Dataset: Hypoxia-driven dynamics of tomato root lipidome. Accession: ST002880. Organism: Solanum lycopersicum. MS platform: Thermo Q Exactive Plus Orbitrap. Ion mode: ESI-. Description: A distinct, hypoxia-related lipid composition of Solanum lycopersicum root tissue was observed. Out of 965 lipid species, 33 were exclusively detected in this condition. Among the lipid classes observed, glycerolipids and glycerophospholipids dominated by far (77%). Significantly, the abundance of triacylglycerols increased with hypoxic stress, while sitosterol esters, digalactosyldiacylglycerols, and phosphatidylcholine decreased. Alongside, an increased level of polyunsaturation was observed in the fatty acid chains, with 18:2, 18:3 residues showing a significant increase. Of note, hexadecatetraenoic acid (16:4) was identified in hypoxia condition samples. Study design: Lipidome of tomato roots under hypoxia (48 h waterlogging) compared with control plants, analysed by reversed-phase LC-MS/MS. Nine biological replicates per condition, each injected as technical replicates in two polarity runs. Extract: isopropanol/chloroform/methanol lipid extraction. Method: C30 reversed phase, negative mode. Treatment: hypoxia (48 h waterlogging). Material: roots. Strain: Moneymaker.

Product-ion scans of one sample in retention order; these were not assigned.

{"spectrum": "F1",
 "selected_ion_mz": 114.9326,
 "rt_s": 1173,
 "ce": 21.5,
 "moz": [114.9326, 99.9243, 68.9942, 97.9298],
 "height": [100.00, 52.20, 36.33, 9.37]}

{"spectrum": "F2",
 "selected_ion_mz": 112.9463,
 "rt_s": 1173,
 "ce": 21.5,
 "moz": [68.9942],
 "height": [100.00]}

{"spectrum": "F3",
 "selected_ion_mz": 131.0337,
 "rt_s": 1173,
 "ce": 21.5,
 "moz": [113.9246, 99.9243, 87.0436, 131.0336, 74.9607, 122.8485],
 "height": [100.00, 49.95, 47.90, 28.30, 13.12, 12.37]}

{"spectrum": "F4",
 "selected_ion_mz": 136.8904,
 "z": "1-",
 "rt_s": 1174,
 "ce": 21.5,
 "moz": [136.8904, 93.0441, 93.0329],
 "height": [100.00, 15.93, 14.31]}

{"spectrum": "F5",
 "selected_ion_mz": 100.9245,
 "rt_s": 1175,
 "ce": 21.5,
 "moz": [100.9245, 86.9381],
 "height": [100.00, 2.33]}

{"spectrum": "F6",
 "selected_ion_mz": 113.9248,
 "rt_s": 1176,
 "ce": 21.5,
 "moz": [68.9942, 69.9976, 113.9249, 97.9299, 59.0488],
 "height": [100.00, 92.82, 68.16, 7.79, 3.61]}

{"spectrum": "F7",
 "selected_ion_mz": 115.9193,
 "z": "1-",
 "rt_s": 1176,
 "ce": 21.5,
 "moz": [115.9193, 99.9242],
 "height": [100.00, 10.55]}

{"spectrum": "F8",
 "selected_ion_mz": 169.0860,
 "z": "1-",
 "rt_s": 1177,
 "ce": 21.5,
 "moz": [125.0958, 169.0860, 71.0486, 133.1785, 76.0380],
 "height": [100.00, 47.58, 8.19, 5.62, 5.01]}

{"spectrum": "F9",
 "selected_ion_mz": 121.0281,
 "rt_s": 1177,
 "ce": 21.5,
 "moz": [121.0281, 70.3130, 70.3088, 91.2404, 62.2725, 71.8199],
 "height": [100.00, 22.30, 7.90, 3.40, 3.18, 2.98]}

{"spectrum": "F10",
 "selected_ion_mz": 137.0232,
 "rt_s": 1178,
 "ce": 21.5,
 "moz": [137.0232, 93.0331, 93.0441],
 "height": [100.00, 88.36, 40.51]}

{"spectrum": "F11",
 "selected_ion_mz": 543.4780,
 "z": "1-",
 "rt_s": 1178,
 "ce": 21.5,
 "moz": [543.4778, 499.4869, 205.0252, 158.8972, 455.5009, 464.6845],
 "height": [100.00, 11.38, 3.30, 3.05, 2.99, 2.87]}

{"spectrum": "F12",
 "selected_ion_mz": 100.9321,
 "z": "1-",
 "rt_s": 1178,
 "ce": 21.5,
 "moz": [100.9321, 70.0059, 70.0100, 63.9091],
 "height": [100.00, 9.72, 2.62, 1.21]}

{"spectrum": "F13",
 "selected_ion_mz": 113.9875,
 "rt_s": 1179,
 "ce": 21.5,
 "moz": [68.9942, 69.9976, 113.9876, 97.9298, 59.0486, 101.1088],
 "height": [100.00, 93.65, 19.13, 5.53, 3.37, 2.06]}

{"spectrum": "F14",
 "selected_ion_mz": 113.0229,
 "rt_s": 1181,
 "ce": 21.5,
 "moz": [68.9942],
 "height": [100.00]}

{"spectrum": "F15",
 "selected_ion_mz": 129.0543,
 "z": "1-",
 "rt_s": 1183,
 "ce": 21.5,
 "moz": [70.9979, 70.9937, 85.0279, 65.6200],
 "height": [100.00, 40.16, 33.33, 18.18]}

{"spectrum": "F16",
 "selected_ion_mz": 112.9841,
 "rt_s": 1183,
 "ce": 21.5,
 "moz": [68.9942, 112.9842],
 "height": [100.00, 8.77]}

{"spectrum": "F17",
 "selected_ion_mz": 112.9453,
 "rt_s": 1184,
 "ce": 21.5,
 "moz": [68.9942],
 "height": [100.00]}

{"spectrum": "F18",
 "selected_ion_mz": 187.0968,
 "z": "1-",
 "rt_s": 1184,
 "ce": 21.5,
 "moz": [187.0966, 125.0958, 159.8923, 158.8920, 143.8975, 142.8966, 99.9241, 57.0438, 103.0971, 142.1000],
 "height": [100.00, 39.82, 14.56, 13.26, 8.76, 8.03, 4.86, 2.99, 2.90, 2.59]}

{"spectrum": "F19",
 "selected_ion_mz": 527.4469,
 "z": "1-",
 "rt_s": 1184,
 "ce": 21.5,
 "moz": [527.4462, 142.0483, 111.0778, 86.9141, 52.9807],
 "height": [100.00, 2.26, 1.99, 1.95, 1.79]}

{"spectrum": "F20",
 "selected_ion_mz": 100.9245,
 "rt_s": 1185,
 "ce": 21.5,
 "moz": [100.9245, 79.9812],
 "height": [100.00, 3.85]}

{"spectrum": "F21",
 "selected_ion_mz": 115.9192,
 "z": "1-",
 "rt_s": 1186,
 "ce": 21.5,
 "moz": [115.9193, 99.9243],
 "height": [100.00, 10.41]}

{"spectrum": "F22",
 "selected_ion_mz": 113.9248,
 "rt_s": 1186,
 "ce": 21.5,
 "moz": [68.9942, 69.9975, 113.9248, 97.9299, 59.0485],
 "height": [100.00, 94.43, 50.29, 5.24, 5.02]}

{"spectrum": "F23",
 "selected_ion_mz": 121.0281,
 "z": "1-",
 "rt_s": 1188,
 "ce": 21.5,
 "moz": [121.0280, 70.3304, 73.9604, 63.6010],
 "height": [100.00, 29.47, 3.01, 2.99]}

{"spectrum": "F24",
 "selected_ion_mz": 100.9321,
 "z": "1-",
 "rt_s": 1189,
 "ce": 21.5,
 "moz": [100.9321, 70.0074, 60.0428],
 "height": [100.00, 12.76, 1.12]}

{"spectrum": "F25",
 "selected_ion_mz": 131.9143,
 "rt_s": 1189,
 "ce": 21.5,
 "moz": [115.9192, 99.9242, 100.9321, 109.9359],
 "height": [100.00, 12.94, 5.33, 2.67]}

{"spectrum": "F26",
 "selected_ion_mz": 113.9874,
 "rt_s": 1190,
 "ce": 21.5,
 "moz": [68.9942, 69.9975, 113.9876, 97.9296, 59.0486],
 "height": [100.00, 86.57, 18.85, 5.99, 2.65]}

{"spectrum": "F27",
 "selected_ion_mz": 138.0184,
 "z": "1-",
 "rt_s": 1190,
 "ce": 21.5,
 "moz": [138.0184, 108.0198, 97.2636, 97.2698, 89.6113, 81.6232, 109.7154, 59.8878],
 "height": [100.00, 8.66, 7.23, 6.07, 5.03, 4.45, 4.08, 4.05]}

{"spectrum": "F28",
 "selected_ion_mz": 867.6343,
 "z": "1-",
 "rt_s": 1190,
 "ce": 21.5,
 "moz": [69.0657, 180.9862, 261.0711, 309.7116],
 "height": [100.00, 4.56, 4.46, 4.43]}

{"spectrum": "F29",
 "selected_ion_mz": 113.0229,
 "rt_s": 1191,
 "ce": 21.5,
 "moz": [68.9942],
 "height": [100.00]}

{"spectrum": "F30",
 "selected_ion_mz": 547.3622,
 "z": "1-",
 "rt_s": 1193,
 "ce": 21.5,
 "moz": [112.9841, 190.9770, 359.3902, 68.9940, 133.9120],
 "height": [100.00, 7.20, 6.62, 5.90, 5.76]}

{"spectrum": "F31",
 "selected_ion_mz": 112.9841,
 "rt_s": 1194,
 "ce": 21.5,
 "moz": [68.9942, 112.9841],
 "height": [100.00, 9.11]}

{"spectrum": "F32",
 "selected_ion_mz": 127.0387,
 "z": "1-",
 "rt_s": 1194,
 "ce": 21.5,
 "moz": [83.0486, 115.0518, 59.0700, 111.1421],
 "height": [100.00, 53.71, 47.36, 44.65]}

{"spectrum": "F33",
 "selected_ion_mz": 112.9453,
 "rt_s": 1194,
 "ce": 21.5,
 "moz": [68.9942],
 "height": [100.00]}

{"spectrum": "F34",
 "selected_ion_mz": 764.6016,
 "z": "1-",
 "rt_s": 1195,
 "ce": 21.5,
 "moz": [112.9842, 68.9942, 476.3251, 358.6900, 232.9932, 718.1436, 681.8758, 618.8134, 407.3269],
 "height": [100.00, 10.97, 2.98, 2.64, 2.63, 2.57, 2.53, 2.52, 2.32]}

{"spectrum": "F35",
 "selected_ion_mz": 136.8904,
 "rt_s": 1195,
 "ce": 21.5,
 "moz": [136.8905, 93.0331, 93.0443, 80.9162],
 "height": [100.00, 18.75, 14.01, 4.03]}

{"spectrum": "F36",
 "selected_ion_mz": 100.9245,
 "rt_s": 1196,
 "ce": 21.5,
 "moz": [100.9245, 83.9293],
 "height": [100.00, 2.25]}

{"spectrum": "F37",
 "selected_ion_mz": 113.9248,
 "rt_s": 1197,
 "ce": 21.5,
 "moz": [68.9942, 113.9248, 69.9975, 97.9297, 59.0485, 65.9639],
 "height": [100.00, 94.14, 86.33, 7.61, 2.99, 2.08]}

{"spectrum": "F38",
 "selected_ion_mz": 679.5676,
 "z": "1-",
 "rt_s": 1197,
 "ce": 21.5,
 "moz": [679.5665, 623.3033, 283.2169, 88.8942],
 "height": [100.00, 2.64, 2.55, 2.51]}

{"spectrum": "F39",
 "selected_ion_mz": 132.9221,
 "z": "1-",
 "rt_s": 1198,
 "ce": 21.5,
 "moz": [115.9193, 132.9221, 100.9321, 116.9192, 70.8872],
 "height": [100.00, 20.69, 5.78, 4.21, 2.01]}

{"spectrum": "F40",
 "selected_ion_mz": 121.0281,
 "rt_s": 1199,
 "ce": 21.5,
 "moz": [121.0281, 69.6029, 69.6070, 97.2655, 55.7579, 104.6207, 101.3261, 119.2578],
 "height": [100.00, 36.21, 5.06, 4.12, 3.01, 2.84, 2.65, 2.52]}

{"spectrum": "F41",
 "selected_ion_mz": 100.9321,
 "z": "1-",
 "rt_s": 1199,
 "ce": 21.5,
 "moz": [100.9321, 70.0065, 70.0108, 57.0846],
 "height": [100.00, 5.67, 3.25, 0.69]}

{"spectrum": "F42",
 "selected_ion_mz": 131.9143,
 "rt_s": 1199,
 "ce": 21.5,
 "moz": [115.9193, 99.9241, 100.9320],
 "height": [100.00, 13.79, 7.85]}

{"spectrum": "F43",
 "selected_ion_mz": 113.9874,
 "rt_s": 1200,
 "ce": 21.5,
 "moz": [68.9942, 69.9975, 113.9876, 71.0480, 97.9297, 59.0487, 57.0331],
 "height": [100.00, 90.43, 18.16, 12.48, 7.62, 4.32, 2.76]}

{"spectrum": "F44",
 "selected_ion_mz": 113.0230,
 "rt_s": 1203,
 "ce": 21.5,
 "moz": [68.9942, 70.0750],
 "height": [100.00, 2.07]}

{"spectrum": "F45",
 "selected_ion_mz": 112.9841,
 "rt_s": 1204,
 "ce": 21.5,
 "moz": [68.9942, 112.9841],
 "height": [100.00, 9.60]}

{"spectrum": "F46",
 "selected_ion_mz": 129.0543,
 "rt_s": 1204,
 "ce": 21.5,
 "moz": [70.6213, 85.0278, 68.0851, 108.4462, 97.2657, 76.3015, 51.5436],
 "height": [100.00, 23.93, 15.84, 13.79, 13.45, 12.18, 11.86]}

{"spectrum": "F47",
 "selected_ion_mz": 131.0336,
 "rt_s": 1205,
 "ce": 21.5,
 "moz": [113.9248, 99.9244, 131.0336, 87.0434, 85.0643, 83.0408],
 "height": [100.00, 28.37, 23.06, 22.63, 17.74, 7.92]}

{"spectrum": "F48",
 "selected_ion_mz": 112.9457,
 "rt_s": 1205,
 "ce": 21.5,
 "moz": [68.9942],
 "height": [100.00]}

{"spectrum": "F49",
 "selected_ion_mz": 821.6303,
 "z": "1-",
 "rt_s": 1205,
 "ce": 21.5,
 "moz": [821.6298, 585.4512, 459.3819, 219.1746, 558.4630, 557.4591, 65.0513, 159.0813, 779.7062, 216.2218, 140.1428, 729.9946],
 "height": [100.00, 39.92, 17.93, 13.40, 4.33, 3.91, 3.40, 3.39, 3.29, 2.89, 2.87, 2.76]}

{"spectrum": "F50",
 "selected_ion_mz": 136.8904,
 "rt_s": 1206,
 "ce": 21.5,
 "moz": [136.8904, 70.9850, 93.0331, 70.9808, 93.0443, 63.8892],
 "height": [100.00, 12.83, 12.10, 7.79, 6.84, 3.34]}

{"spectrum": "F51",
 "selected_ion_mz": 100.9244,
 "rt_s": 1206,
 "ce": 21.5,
 "moz": [100.9245, 88.0260],
 "height": [100.00, 1.80]}

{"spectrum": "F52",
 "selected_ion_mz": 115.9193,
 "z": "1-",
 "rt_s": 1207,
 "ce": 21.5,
 "moz": [115.9193, 99.9242],
 "height": [100.00, 11.24]}

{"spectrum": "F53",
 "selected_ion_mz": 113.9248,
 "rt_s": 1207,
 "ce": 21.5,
 "moz": [68.9942, 69.9975, 113.9248, 69.9324, 97.9298, 69.9284],
 "height": [100.00, 97.56, 96.63, 21.30, 10.80, 3.45]}

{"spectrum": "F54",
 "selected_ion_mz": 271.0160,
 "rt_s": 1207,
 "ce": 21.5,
 "moz": [112.9841, 71.1968, 71.1928, 64.8722, 81.1908, 102.7662, 54.4899, 71.1842, 53.3388, 54.6688, 94.6967, 63.7170, 83.8917],
 "height": [100.00, 32.69, 22.64, 8.77, 8.73, 8.73, 8.66, 8.41, 8.37, 8.12, 8.00, 7.82, 7.61]}

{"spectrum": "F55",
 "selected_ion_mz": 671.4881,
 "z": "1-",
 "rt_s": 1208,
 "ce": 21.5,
 "moz": [112.9841, 68.9940, 391.2258, 557.4938, 255.2321, 409.2362, 569.7582],
 "height": [100.00, 11.80, 10.27, 8.85, 6.54, 3.51, 2.60]}

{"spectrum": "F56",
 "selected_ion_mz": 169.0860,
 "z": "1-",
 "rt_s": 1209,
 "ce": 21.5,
 "moz": [125.0958, 169.0860, 71.0484, 125.0592],
 "height": [100.00, 40.65, 8.99, 8.63]}

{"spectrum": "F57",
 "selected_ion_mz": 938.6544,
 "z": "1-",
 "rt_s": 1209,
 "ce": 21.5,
 "moz": [112.9842, 68.9942],
 "height": [100.00, 11.80]}

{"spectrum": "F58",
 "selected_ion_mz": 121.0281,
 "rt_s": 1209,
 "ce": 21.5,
 "moz": [121.0280, 70.6214, 58.0653, 56.6996, 75.2347, 51.5107, 68.0719],
 "height": [100.00, 17.48, 3.15, 3.08, 2.71, 2.68, 2.50]}

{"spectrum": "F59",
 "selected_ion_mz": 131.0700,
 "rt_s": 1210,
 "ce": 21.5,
 "moz": [113.9248, 99.9242, 131.0703, 87.0435, 85.0644],
 "height": [100.00, 67.14, 35.33, 28.42, 13.32]}

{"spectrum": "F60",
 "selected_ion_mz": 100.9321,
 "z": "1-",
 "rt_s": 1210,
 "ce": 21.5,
 "moz": [100.9321, 70.0085, 62.9186, 81.0093, 72.9017],
 "height": [100.00, 9.01, 0.79, 0.77, 0.73]}

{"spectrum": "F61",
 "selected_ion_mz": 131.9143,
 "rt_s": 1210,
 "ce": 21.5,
 "moz": [115.9193, 99.9242, 100.9321],
 "height": [100.00, 12.39, 6.87]}

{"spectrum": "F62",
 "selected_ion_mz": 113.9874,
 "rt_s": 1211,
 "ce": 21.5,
 "moz": [68.9942, 69.9975, 113.9876, 97.9295, 59.0486],
 "height": [100.00, 88.96, 15.56, 10.28, 3.49]}

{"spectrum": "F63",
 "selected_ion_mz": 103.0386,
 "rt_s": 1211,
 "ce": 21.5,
 "moz": [57.0330, 103.0386, 100.9245],
 "height": [100.00, 31.20, 13.68]}

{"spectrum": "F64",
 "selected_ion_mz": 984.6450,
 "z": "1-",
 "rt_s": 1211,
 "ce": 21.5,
 "moz": [158.9743, 115.9193, 100.9320],
 "height": [100.00, 40.87, 15.03]}

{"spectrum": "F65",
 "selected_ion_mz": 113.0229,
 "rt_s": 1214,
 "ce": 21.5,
 "moz": [68.9942],
 "height": [100.00]}

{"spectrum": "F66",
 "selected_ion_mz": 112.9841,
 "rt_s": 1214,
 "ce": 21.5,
 "moz": [68.9942, 112.9841],
 "height": [100.00, 10.03]}

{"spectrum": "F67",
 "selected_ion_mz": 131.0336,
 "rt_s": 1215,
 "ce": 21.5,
 "moz": [113.9246, 87.0436, 99.9245, 85.0642, 131.0341, 54.0466],
 "height": [100.00, 69.53, 43.51, 35.55, 33.98, 13.77]}

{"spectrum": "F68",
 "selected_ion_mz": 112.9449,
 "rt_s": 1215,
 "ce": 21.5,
 "moz": [68.9942],
 "height": [100.00]}

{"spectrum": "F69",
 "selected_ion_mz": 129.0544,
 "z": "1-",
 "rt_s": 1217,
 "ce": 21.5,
 "moz": [70.6490, 70.6449, 85.0281, 129.0542, 74.1284, 51.8674, 53.3000],
 "height": [100.00, 38.87, 30.98, 26.10, 15.55, 15.01, 14.26]}

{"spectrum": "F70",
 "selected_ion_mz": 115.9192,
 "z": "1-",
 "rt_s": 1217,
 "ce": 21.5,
 "moz": [115.9193, 99.9242, 70.8675],
 "height": [100.00, 11.25, 2.39]}

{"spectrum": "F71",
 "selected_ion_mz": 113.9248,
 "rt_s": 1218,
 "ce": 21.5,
 "moz": [68.9942, 69.9976, 113.9248, 97.9298, 59.0488, 74.9714],
 "height": [100.00, 95.61, 47.46, 4.84, 3.56, 2.66]}

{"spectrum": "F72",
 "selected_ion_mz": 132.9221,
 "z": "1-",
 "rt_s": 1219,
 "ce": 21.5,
 "moz": [115.9193, 132.9219, 70.8852, 116.9194, 100.9319],
 "height": [100.00, 21.23, 9.68, 6.08, 5.91]}

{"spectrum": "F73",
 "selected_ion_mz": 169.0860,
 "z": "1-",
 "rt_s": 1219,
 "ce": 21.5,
 "moz": [125.0957, 169.0860, 71.0489, 125.0594, 52.9759, 119.1160, 93.0800, 51.0755],
 "height": [100.00, 35.84, 12.43, 6.85, 5.22, 5.18, 4.79, 4.66]}

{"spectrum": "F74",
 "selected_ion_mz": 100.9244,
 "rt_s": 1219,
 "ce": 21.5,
 "moz": [100.9245, 65.0734, 50.0803],
 "height": [100.00, 5.93, 5.58]}
